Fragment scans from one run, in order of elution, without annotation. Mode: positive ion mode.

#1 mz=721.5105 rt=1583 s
703.737=999,184.052=709,437.312=467,623.556=309,397.316=266,702.848=255,639.378=229,595.310=219,597.527=203,661.716=198,663.556=174,637.746=165,679.804=153,704.667=136

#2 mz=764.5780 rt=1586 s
746.568=999,493.397=498,521.459=351,745.607=316,549.523=270,491.459=165,467.457=118,519.474=100,747.662=87,679.545=81,623.479=73,706.619=72,547.522=71,497.605=70

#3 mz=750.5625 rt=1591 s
732.690=999,707.442=796,390.398=464,626.624=428,731.707=426,692.550=365,715.378=345,663.506=302,364.149=273,733.551=256,184.098=203,669.001=180,625.551=174,690.656=172

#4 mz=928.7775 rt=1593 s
910.748=999,690.559=352,911.676=321,644.444=156,643.542=144,672.611=125,478.360=105,645.645=100,496.313=99,868.711=67,627.656=64,628.707=57,718.705=52,671.709=52

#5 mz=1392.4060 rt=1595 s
1375.140=999,1203.374=414,792.752=383,1002.792=380,1334.918=299,1088.661=297,1363.840=277,1375.980=246,1325.172=243,551.643=230,1194.230=225,816.367=200,1034.864=179,1260.103=172

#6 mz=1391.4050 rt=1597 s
1374.102=999,1107.758=460,1373.206=361,791.601=268,1161.708=203,1285.279=169,1103.082=161,1040.192=159,757.679=144,1031.509=142,1209.886=127,1300.139=127,1045.674=115,1272.123=111

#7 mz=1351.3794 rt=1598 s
1334.095=999,1003.961=463,1335.184=366,1123.921=260,793.071=235,1308.042=193,1292.129=163,1293.962=156,790.740=121,1002.918=116,893.650=114,716.676=112,803.395=97,989.782=91

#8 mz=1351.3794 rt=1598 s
608.783=999,1054.062=833,774.682=822,1070.854=779,1050.891=681,1333.222=640,1320.943=597,355.146=584,1343.014=541,744.439=535,1308.040=522,1266.640=485,1292.282=442,1334.690=411

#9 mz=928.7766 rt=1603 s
910.716=999,911.705=347,664.593=237,646.538=147,909.938=135,718.705=133,868.811=133,504.403=130,644.419=130,692.572=127,522.368=122,870.721=114,690.721=104,745.795=94

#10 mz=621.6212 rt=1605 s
281.294=999,309.262=952,603.618=938,338.338=712,225.097=684,381.374=611,169.156=502,353.329=396,253.181=393,322.276=335,347.401=333,263.323=329,211.265=315,291.319=310

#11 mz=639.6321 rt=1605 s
621.602=999,283.314=448,312.351=431,622.457=382,620.773=317,358.372=256,555.460=243,339.400=233,579.376=205,603.575=152,583.536=150,399.468=137,604.552=134,581.495=124

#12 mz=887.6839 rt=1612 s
856.860=999,854.944=371,855.931=351,857.840=305,702.857=284,871.808=239

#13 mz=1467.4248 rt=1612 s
875.424=999,864.717=207,1365.290=172,876.288=145,903.491=111,847.372=109,1185.837=96,1411.958=89,1449.301=82,1189.123=79,604.861=68,590.602=53,1450.156=46,1423.205=46

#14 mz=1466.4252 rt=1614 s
1448.237=999,1449.195=620,847.447=593,877.722=542,863.380=459,1035.780=392,1418.271=290,1334.163=282,1211.141=260,1279.502=259,859.653=252,876.350=247,1413.281=230,1313.208=227

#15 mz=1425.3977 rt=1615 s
1408.310=999,849.490=463,851.672=359,850.625=348,1173.740=143,1192.995=132,1143.854=130,575.787=126,878.671=125,1161.200=122,1215.107=114,549.759=109,823.395=105,1368.299=101

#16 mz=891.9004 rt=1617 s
341.354=999,605.601=731,338.307=134,268.301=69,891.901=38

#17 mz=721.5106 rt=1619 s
703.821=999,184.087=548,581.546=258,663.626=254,439.288=229,609.603=229,397.367=174,661.602=170,702.970=164,639.589=163,636.602=150,638.948=139,437.378=124,623.548=123

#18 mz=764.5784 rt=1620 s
746.555=999,745.587=642,704.401=232,706.823=205,623.512=199,497.138=190,493.503=158,701.443=140,480.052=136,747.547=132,679.550=102,447.484=89,678.887=84,663.608=78

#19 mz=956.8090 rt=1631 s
718.656=999,938.922=601,700.385=584,658.670=428,657.607=397,896.589=388,496.326=374,478.510=369,672.574=306,937.892=280,910.944=273,898.712=209,773.876=137,538.644=116

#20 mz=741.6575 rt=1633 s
723.836=999,682.646=456,683.651=398,699.692=316,681.784=282,724.579=246,671.591=174,698.731=161,600.654=156,524.688=134,667.465=119,659.591=104,485.267=104,621.632=100

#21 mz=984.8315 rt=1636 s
938.912=999,967.802=918,966.794=915,719.707=817,731.616=709,924.458=639,720.616=540,701.826=537,732.555=536,902.849=536,926.805=392,925.115=377,801.839=377,965.860=362

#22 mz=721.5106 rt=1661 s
703.643=999,183.981=816,702.673=413,465.086=325,601.688=246,397.319=205,663.424=190,589.476=175,554.336=168,581.439=155,364.349=155,449.087=150,580.492=145,533.478=142

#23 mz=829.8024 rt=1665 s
523.871=999,570.522=979,571.358=447,812.738=107,600.542=18,546.639=15,572.516=15,569.191=14,524.651=12

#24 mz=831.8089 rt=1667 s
571.604=999,572.583=973,570.606=313,524.524=243,525.518=207,523.458=102,814.785=61,813.812=32,575.578=23,569.679=17,573.493=11,603.606=11

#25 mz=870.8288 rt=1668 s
569.148=999,730.677=980,448.357=928,760.818=757,551.844=737,812.411=694,754.718=653,597.617=621,541.063=564,853.356=560,199.136=555,813.520=486,853.985=470,852.655=457

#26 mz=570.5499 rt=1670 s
272.285=999,225.151=445,254.269=205,299.255=133,328.325=105,135.060=91,496.521=87,149.111=60,271.340=58,123.153=56,137.055=53,121.051=46,151.108=41,207.177=35

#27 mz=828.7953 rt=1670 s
571.525=999,569.586=834,599.532=630,545.499=465,572.510=394,523.509=268,600.515=261,573.505=227,546.484=180,549.519=131,577.523=91,574.533=90,550.550=63,543.493=49

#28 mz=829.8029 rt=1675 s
571.530=999,570.552=510,524.474=234,523.466=130,573.436=95,572.378=91,813.763=63,574.449=31,569.505=25,601.461=25,575.432=24,600.472=18,547.416=15,551.459=14

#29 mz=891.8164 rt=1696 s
341.354=999,605.601=767,338.307=136,268.301=63,324.006=14,821.807=13

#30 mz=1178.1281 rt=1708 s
1178.144=999,1160.392=123,841.065=89,1161.396=39,1162.375=22,842.074=22,914.108=11,605.793=8

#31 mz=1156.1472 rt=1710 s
605.602=999,606.605=322,338.308=231,268.302=89,339.311=35,1156.149=24,587.592=14,605.747=12,269.305=11

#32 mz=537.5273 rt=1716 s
281.230=999,225.156=428,297.258=410,263.287=338,169.127=200,239.190=186,519.800=132,123.139=119,282.281=114,183.179=99,309.327=95,151.145=91,257.297=90,137.049=85

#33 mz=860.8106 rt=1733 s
581.549=999,603.524=765,580.543=471,552.508=451,602.522=399,553.512=370,198.187=354,574.494=349,184.074=325,575.494=314,267.008=306,808.856=294,192.050=234,763.507=222

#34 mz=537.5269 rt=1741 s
281.315=999,225.235=534,297.335=533,169.112=298,239.279=279,183.227=223,155.171=211,127.163=200,137.060=111,123.104=109,519.716=90,520.342=67,309.238=65,151.200=62

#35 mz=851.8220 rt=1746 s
578.589=999,552.558=642,851.828=535,577.623=531,551.521=270,550.609=180,579.625=148,816.827=79,563.457=76,580.576=74,834.936=72,565.601=71,833.896=65,564.721=64

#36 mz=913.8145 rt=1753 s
628.649=999,629.637=880,630.638=370,627.691=329,631.634=276,656.667=243,657.649=201,600.630=193,601.616=180,607.660=125,606.695=114,602.612=101,603.632=68,599.614=67

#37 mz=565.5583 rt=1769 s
309.173=999,281.174=509,297.196=464,291.222=376,127.150=336,169.046=299,141.037=285,155.110=251,263.288=239,325.396=230,197.135=211,113.069=207,239.260=141,123.044=113

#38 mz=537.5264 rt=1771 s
281.288=999,297.315=597,225.215=374,155.173=292,169.180=274,141.178=247,519.992=208,113.086=127,520.865=60,477.550=55,269.314=47,518.820=43,504.168=38,197.102=36

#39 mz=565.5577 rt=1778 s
281.314=999,309.369=983,547.630=265,297.266=244,253.246=187,141.156=178,483.402=169,505.506=164,183.120=163,169.216=138,197.242=136,327.374=128,155.095=119,225.254=116

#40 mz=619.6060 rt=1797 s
309.292=999,281.192=902,601.619=828,253.269=717,293.359=644,169.202=639,307.305=628,363.433=612,291.313=591,351.415=558,289.303=542,323.246=523,559.596=451,591.727=427

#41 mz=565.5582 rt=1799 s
309.248=999,281.281=602,253.277=344,297.268=341,291.332=334,169.118=301,183.217=268,141.098=265,127.133=196,547.475=173,197.213=169,299.297=153,239.129=134,483.327=119

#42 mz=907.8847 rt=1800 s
907.877=999,625.583=337,605.669=107,847.701=82,608.534=81,633.686=79,889.700=65,627.544=62,603.500=60,890.640=59,823.717=51,848.549=47,811.791=46,585.676=46

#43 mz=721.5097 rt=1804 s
183.984=999,661.423=887,703.811=727,663.490=645,702.503=523,397.249=499,653.193=470,565.490=442,639.215=441,437.200=421,704.762=351,577.949=315,687.708=311,623.571=284

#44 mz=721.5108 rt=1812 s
703.543=999,639.135=603,184.089=575,704.573=538,661.343=503,437.312=494,571.239=442,663.499=428,653.214=261,397.340=234,581.684=221,617.246=218,602.821=191,702.629=177

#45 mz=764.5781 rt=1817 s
746.625=999,745.607=417,663.436=363,623.734=322,675.739=253,681.871=224,640.493=204,674.325=199,537.331=190,696.342=173,394.411=164,683.116=162,736.276=162,614.183=159

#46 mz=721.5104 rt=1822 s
663.353=999,397.334=940,639.075=717,703.783=636,184.054=614,437.277=550,661.609=461,364.298=332,624.469=267,185.093=259,401.343=237,619.649=224,702.642=219,547.392=207

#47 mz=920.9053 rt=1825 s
838.771=999,902.996=724,861.545=718,862.996=474,788.677=410,717.170=400,822.887=371,620.909=370,341.766=361,852.930=360,601.584=349,686.453=348,647.859=345,633.720=328

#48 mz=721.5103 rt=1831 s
397.291=999,703.718=792,184.084=777,653.303=663,663.526=615,661.615=448,639.287=431,638.585=400,702.704=400,636.375=376,677.494=307,597.492=303,185.015=266,479.419=230

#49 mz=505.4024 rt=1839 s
488.513=999,487.523=934,445.268=603,253.065=474,423.229=260,437.317=256,436.536=214,447.162=162,459.553=152,463.733=134,433.308=132,431.328=130,486.754=128,156.054=127

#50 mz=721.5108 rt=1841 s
184.095=999,397.341=869,639.163=794,663.348=686,366.397=499,661.297=451,703.180=406,653.166=388,703.897=383,393.228=347,437.159=319,317.042=234,556.866=218,699.259=193

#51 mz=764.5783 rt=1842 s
746.654=999,663.681=365,682.456=291,696.203=289,745.743=288,729.533=258,679.336=243,736.618=166,747.849=160,521.589=150,594.464=135,756.356=125,704.506=123,683.228=117

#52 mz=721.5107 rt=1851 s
663.453=999,437.336=933,653.147=885,639.420=765,661.574=748,703.727=547,184.061=501,397.265=451,597.565=429,702.721=384,636.220=359,465.292=354,569.740=337,595.213=303

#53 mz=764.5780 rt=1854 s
746.587=999,747.312=448,696.228=361,705.828=296,703.901=281,682.403=281,745.686=260,663.529=248,679.295=243,704.724=241,615.264=208,521.670=172,644.451=165,624.119=160

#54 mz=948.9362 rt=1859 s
888.735=999,930.731=335,931.756=293,866.859=261,863.698=219,542.388=205,312.272=193,807.677=193,696.378=183,646.981=178,806.505=175,889.849=174,849.766=150,799.210=142

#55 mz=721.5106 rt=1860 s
663.473=999,571.285=681,397.157=600,184.028=485,636.460=450,437.079=443,639.127=428,702.998=375,463.495=307,603.169=305,394.461=283,653.351=245,633.349=239,597.606=232

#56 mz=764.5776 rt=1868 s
746.579=999,623.437=329,682.213=307,696.080=216,704.390=214,624.237=189,745.644=177,747.392=157,706.618=145,497.551=136,364.224=127,663.558=116,614.197=116,648.122=110

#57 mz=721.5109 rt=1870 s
184.002=999,653.185=978,663.480=917,397.359=607,638.826=605,581.345=574,677.575=504,639.565=504,557.101=476,579.159=427,601.710=383,636.478=366,703.546=361,540.600=301

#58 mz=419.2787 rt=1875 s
268.972=999,254.927=611,337.102=257,401.473=170,149.005=152,293.252=143,336.388=142,127.148=116,301.260=114,275.140=105,351.106=61,253.213=45,402.370=44,359.139=41

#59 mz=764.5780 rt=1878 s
746.727=999,682.171=297,747.539=260,679.607=259,745.624=257,663.547=197,615.028=154,704.472=138,696.253=126,706.481=114,703.251=93,683.330=90,600.160=88,690.757=79

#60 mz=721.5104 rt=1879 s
184.063=999,638.928=897,581.281=765,437.267=696,571.270=672,653.145=616,703.346=610,663.464=553,661.413=382,464.699=355,704.583=351,397.291=338,465.327=336,636.446=312

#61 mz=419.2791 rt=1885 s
268.976=999,254.953=535,337.283=155,149.064=100,401.395=96,402.446=93,275.241=73,293.237=58,186.967=50,400.395=42,375.199=40,361.045=40,377.176=36,255.902=35

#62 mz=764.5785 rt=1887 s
746.737=999,704.533=537,745.729=269,623.662=219,696.103=213,697.066=187,601.065=153,682.086=147,625.587=144,705.552=143,627.824=142,615.029=135,729.654=134,706.523=133

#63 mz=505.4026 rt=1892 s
487.529=999,447.327=728,423.187=511,445.335=496,437.054=393,488.479=387,497.059=313,446.324=249,420.128=241,468.127=190,424.133=186,364.899=137,421.003=130,459.454=128

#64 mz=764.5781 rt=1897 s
746.725=999,682.588=341,663.565=206,628.125=165,614.617=162,679.428=153,696.675=112,705.378=98,701.535=94,745.674=91,608.515=84,704.096=80,721.539=79,634.458=72

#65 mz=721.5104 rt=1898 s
663.322=999,639.355=967,702.848=623,184.042=521,703.627=510,397.296=506,661.400=500,571.158=312,465.272=311,437.263=305,653.167=269,690.749=248,601.486=247,593.426=246

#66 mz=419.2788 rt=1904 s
268.968=999,254.923=793,337.166=164,401.414=153,275.087=111,293.140=95,336.408=86,350.885=76,400.798=68,361.088=68,359.977=64,127.132=62,149.113=58,359.188=51

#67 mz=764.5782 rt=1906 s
746.703=999,745.730=346,695.988=304,703.803=273,705.016=260,682.309=235,697.020=230,747.501=221,668.500=213,681.451=202,679.295=170,705.998=166,414.408=109,728.649=107

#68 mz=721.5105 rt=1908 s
653.075=999,703.739=806,184.146=798,437.303=745,661.590=732,702.847=682,639.514=629,397.391=601,663.659=582,687.414=378,662.843=374,547.616=361,571.008=358,415.234=344

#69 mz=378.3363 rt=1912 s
360.214=999,361.702=468,320.816=435,361.000=396,295.120=288,235.044=262,318.281=251,342.952=241,306.356=206,336.197=184,314.360=177,247.116=176,315.258=158,229.164=153

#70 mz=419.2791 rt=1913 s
269.008=999,254.945=881,401.482=226,337.119=202,350.999=152,400.342=94,359.223=90,127.135=83,303.052=81,148.983=74,361.237=68,293.262=68,275.148=67,265.257=57

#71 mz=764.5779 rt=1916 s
746.536=999,681.911=182,747.763=147,696.074=123,615.041=120,652.841=97,638.105=94,663.474=86,706.534=81,683.119=78,680.457=78,696.888=71,679.115=61,600.127=56

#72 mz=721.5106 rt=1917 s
639.288=999,653.336=951,581.267=925,703.254=906,184.064=894,663.616=792,661.471=643,437.272=631,397.291=542,703.964=504,660.591=467,674.826=445,597.542=405,602.951=345

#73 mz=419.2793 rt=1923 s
268.930=999,254.964=844,336.990=180,275.173=116,351.021=97,401.354=92,359.248=88,301.300=60,149.083=56,293.209=50,187.031=32,375.726=29,400.378=28,289.231=28

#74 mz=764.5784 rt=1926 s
746.590=999,745.639=333,747.686=298,683.228=285,704.395=268,706.540=233,696.806=229,705.308=226,690.775=221,493.128=209,702.862=193,663.424=185,625.283=162,679.462=134

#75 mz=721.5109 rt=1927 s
663.510=999,653.307=935,184.070=685,437.227=581,703.664=542,661.524=485,537.332=388,601.534=379,577.210=372,702.827=298,597.713=296,547.556=293,636.459=279,639.193=276

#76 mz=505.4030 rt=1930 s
487.504=999,423.247=961,445.275=923,488.301=876,447.356=461,341.126=440,437.281=425,424.161=330,329.198=301,355.062=299,420.813=287,405.396=244,469.231=207,357.285=194

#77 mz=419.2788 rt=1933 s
269.028=999,255.029=643,337.279=135,351.132=109,401.469=89,293.201=70,127.125=69,275.169=67,400.481=37,253.880=33,247.265=31,361.424=30,301.320=29,274.280=27

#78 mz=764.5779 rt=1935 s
746.673=999,682.373=720,705.512=266,663.651=245,747.768=245,631.465=218,679.287=192,697.172=178,409.241=163,683.426=136,693.648=130,666.517=125,706.313=120,720.407=113

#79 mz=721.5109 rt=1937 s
663.484=999,703.321=858,661.356=780,639.136=768,184.032=663,636.365=563,653.217=488,704.431=447,597.644=362,421.372=325,508.745=312,571.215=289,415.311=279,465.100=273

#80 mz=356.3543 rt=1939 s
339.409=999,184.077=702,186.176=613,324.257=537,242.291=233,88.069=230,295.878=208,282.040=207,100.090=188,235.241=163,81.078=142,303.986=118

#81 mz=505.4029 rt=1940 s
437.117=999,487.472=946,423.105=868,445.223=715,488.465=384,446.384=280,341.251=266,355.098=249,423.797=247,364.951=240,391.327=222,363.285=212,252.992=205,229.737=182

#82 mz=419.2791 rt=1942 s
268.930=999,254.919=685,337.081=212,359.026=105,401.372=89,336.378=84,127.155=75,275.097=72,400.417=59,301.237=54,149.064=37,383.217=37,351.011=33,361.260=31

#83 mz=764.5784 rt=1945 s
746.635=999,682.542=355,747.646=343,706.705=302,681.646=280,696.892=232,614.904=219,745.892=212,704.146=185,663.118=129,755.868=123,704.803=121,600.093=113,679.589=101

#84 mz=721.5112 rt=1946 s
703.667=999,663.393=787,437.291=684,184.071=551,639.609=453,597.427=420,397.300=389,581.319=332,661.361=318,638.700=309,636.648=308,702.817=302,653.330=278,571.182=238

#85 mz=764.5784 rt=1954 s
746.540=999,696.364=317,745.624=296,663.625=249,614.247=191,679.120=190,682.380=176,705.413=163,704.458=121,628.937=112,620.540=111,706.439=110,600.352=110,695.486=97

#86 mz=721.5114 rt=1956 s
184.142=999,661.529=830,702.900=695,397.392=654,581.454=648,653.780=589,437.448=578,639.440=569,663.644=555,703.748=555,652.727=540,571.302=494,465.356=469,685.573=464

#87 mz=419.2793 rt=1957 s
268.997=999,254.987=624,337.147=204,401.389=121,149.012=105,351.026=52,293.304=50,360.938=46,359.215=45,301.245=44,113.100=38,345.404=34,411.019=32,275.217=30

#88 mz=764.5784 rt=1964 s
746.563=999,745.446=258,663.582=201,682.253=198,683.178=182,695.808=166,679.862=145,718.700=144,721.625=129,624.759=123,719.697=117,679.049=110,662.698=109,697.215=102

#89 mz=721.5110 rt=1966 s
661.438=999,703.685=797,663.336=601,184.055=572,581.657=558,652.954=556,639.224=521,397.382=469,623.591=330,677.582=288,385.330=249,449.424=201,653.718=191,533.553=181

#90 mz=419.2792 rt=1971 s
269.016=999,254.983=675,337.096=138,401.478=86,351.121=72,275.090=70,293.226=54,361.363=53,301.295=50,359.058=34,402.439=30,269.924=21,391.455=20,345.260=19

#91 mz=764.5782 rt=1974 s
746.677=999,697.042=197,682.374=171,704.219=168,745.767=158,601.014=104,702.695=101,663.550=99,696.090=93,335.395=86,683.340=78,486.257=71,638.772=70,747.559=67

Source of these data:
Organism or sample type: Homo sapiens
Acquired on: LTQ Orbitrap Velos
Strain: HEK293T
Time: 48 h
Material: cells
Project: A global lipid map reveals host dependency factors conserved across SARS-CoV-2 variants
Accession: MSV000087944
